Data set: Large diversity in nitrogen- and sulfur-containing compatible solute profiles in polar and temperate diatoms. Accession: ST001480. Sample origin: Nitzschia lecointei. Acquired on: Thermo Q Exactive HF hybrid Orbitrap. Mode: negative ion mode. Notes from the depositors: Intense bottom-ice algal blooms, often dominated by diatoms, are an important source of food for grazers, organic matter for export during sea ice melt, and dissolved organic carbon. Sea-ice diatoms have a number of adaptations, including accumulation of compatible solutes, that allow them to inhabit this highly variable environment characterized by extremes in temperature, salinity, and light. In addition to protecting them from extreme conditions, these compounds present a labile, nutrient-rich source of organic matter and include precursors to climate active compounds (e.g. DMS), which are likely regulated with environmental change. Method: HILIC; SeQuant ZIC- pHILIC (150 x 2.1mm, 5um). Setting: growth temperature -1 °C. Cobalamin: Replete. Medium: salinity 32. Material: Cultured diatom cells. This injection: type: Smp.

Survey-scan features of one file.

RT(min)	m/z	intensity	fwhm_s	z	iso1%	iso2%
4.01	118.040	4.8e5	4	-	-	-
4.01	159.067	3.5e5	7	-	-	-
4.01	249.055	2.4e5	42	-	-	-
4.01	96.008	1.2e5	31	-	-	-
4.03	81.045	5.2e5	5	-	-	-
4.03	157.051	4.8e5	7	-	-	-
4.03	68.013	4.5e5	4	-	-	-
4.03	150.066	4.5e5	7	-	-	-
4.03	134.035	4.4e5	6	-	-	-
4.03	111.055	4.3e5	10	-	-	-
4.03	147.067	3.3e5	7	-	-	-
4.03	124.051	3.3e5	7	-	-	-
4.03	138.066	3.3e5	18	-	-	-
4.03	186.078	3.1e5	7	-	-	-
4.03	107.024	2.3e5	25	-	-	-
4.03	60.978	1.9e5	14	-	-	-
4.03	100.039	1.7e5	6	-	-	-
4.03	167.057	1.4e5	6	-	-	-
4.03	72.008	9.9e4	7	-	-	-
4.05	60.982	6.3e5	7	-	-	-
4.05	114.019	1.4e5	13	-	-	-
4.05	221.875	7.9e4	5	-	-	-
4.06	114.935	5.5e5	10	-	-	-
4.06	116.933	3.3e5	19	-	-	-
4.06	101.023	1.1e5	8	-	-	-
4.08	283.637	1.2e5	33	-	-	-
4.09	214.080	2.4e5	9	-	-	-
4.09	137.035	6.9e4	8	-	-	-
4.11	60.957	2.9e5	39	-	-	-
4.11	213.074	2.7e5	5	-	-	-
4.14	206.163	1.1e5	19	-	-	-
4.17	91.029	7.1e5	4	-	-	-
4.17	82.040	5.9e5	6	-	-	-
4.17	180.093	4.5e5	24	-	-	-
4.17	73.028	3.9e5	28	-	-	-
4.18	71.013	6.9e5	48	-	-	-
4.18	96.959	4.6e5	44	-	-	-
4.18	178.080	2.1e5	26	-	-	-
4.18	135.097	1.6e5	20	-	-	-
4.20	168.049	1.1e5	11	-	-	-
